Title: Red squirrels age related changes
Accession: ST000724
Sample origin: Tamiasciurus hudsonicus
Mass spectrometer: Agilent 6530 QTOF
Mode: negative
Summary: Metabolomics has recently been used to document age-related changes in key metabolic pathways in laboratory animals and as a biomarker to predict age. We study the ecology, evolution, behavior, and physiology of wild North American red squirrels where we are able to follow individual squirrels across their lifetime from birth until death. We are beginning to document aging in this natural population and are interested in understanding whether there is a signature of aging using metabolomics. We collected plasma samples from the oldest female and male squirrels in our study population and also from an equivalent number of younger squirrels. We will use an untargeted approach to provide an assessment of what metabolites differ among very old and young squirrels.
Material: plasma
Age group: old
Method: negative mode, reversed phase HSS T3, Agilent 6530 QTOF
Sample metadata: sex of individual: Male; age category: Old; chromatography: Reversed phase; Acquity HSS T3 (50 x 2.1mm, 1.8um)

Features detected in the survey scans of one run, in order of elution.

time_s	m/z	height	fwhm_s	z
1370	914.541	2.4e3	24	1
1370	948.547	2.2e3	4	-
1370	882.534	2.1e3	3	-
1370	758.453	1.9e3	7	-
1370	912.533	1.4e3	6	-
1370	487.307	1.4e3	17	-
1370	764.474	1.4e3	4	-
1370	905.557	1.4e3	9	-
1370	944.553	1.3e3	3	-
1370	881.530	1.3e3	7	-
1370	909.551	1.3e3	5	-
1370	883.556	1.3e3	4	-
1370	832.523	3.7e3	2	-
1370	892.551	2.9e3	5	1
1370	508.272	2.8e3	3	-
1370	904.543	2.5e3	8	-
1370	398.234	1.8e3	2	-
1370	748.467	1.5e3	3	-
1370	738.456	1.4e3	12	-
1370	735.440	1.4e3	7	-
1370	956.548	1.4e3	6	-
1370	760.453	1.3e3	2	-
1370	766.471	1.3e3	7	-
1371	572.347	6.6e3	3	1
1371	874.541	6.5e3	13	-
1371	890.541	5.6e3	26	1
1371	299.259	5.3e3	3	-
1371	934.567	5.1e3	10	1
1371	848.527	4.3e3	17	1
1371	650.386	4.1e3	2	-
1371	950.564	4.1e3	10	1
1371	494.328	3.5e3	3	-
1371	896.536	2.9e3	3	-
1371	942.551	2.0e3	3	-
1371	502.199	2.0e3	4	-
1371	434.336	1.8e3	4	-
1371	129.937	1.5e3	3	-
1371	173.926	1.5e3	3	-
1371	173.959	1.5e3	3	-
1371	192.928	1.3e3	4	-
1371	380.277	1.3e3	3	-
1371	866.572	7.5e3	6	1
1371	662.416	4.4e3	2	-
1371	870.524	2.7e3	5	1
1371	919.562	2.1e3	3	-
1371	750.464	1.4e3	2	-
1371	787.480	1.3e3	6	-
1372	754.485	5.0e3	5	1
1372	511.365	4.5e3	5	1
1372	808.482	2.8e3	16	1
1372	868.535	2.6e3	20	-
1372	884.532	2.0e3	5	-
1372	557.450	1.9e3	2	-
1372	774.463	1.5e3	12	-
1372	283.264	1.5e3	6	-
1372	844.504	6.3e3	14	1
1372	636.412	3.4e3	4	-
1372	684.442	3.2e3	3	1
1372	802.498	2.4e3	8	1
1372	670.426	2.4e3	4	-
1372	746.459	2.1e3	9	-
1372	752.468	2.0e3	3	-
1372	370.184	1.8e3	4	-
1372	618.394	1.7e3	5	-
1372	697.444	1.7e3	9	-
1372	423.346	1.7e3	4	-
1372	853.519	1.4e3	12	-
1372	820.505	1.3e3	4	-
1372	777.483	1.3e3	4	-
1373	848.654	8.0e3	4	1
1373	391.208	7.9e3	3	-
1373	613.400	6.2e3	5	1
1373	442.168	6.2e3	5	1
1373	846.516	5.9e3	19	1
1373	534.325	5.7e3	3	-
1373	541.375	4.9e3	2	-
1373	764.615	4.1e3	3	-
1373	751.608	4.0e3	3	1
1373	874.642	3.8e3	2	-
1373	864.540	3.8e3	7	1
1373	604.366	3.6e3	4	1
1373	637.520	3.5e3	3	-
1373	663.421	3.3e3	5	-
1373	418.159	3.3e3	4	-
1373	624.428	2.9e3	5	1
1373	544.354	2.9e3	4	1
1373	786.493	2.8e3	8	1
1373	381.179	2.5e3	4	-
1373	622.384	2.1e3	4	-
1373	701.588	2.1e3	3	1
1373	628.400	1.9e3	3	1
1373	424.149	1.8e3	3	-
1373	632.393	1.8e3	5	-
1373	573.167	1.7e3	3	-
1373	741.403	1.6e3	4	-
1373	656.394	1.5e3	6	-
1373	703.446	1.5e3	4	-
1373	964.719	1.5e3	2	-
1373	420.162	1.4e3	2	-
1373	660.411	1.3e3	10	-
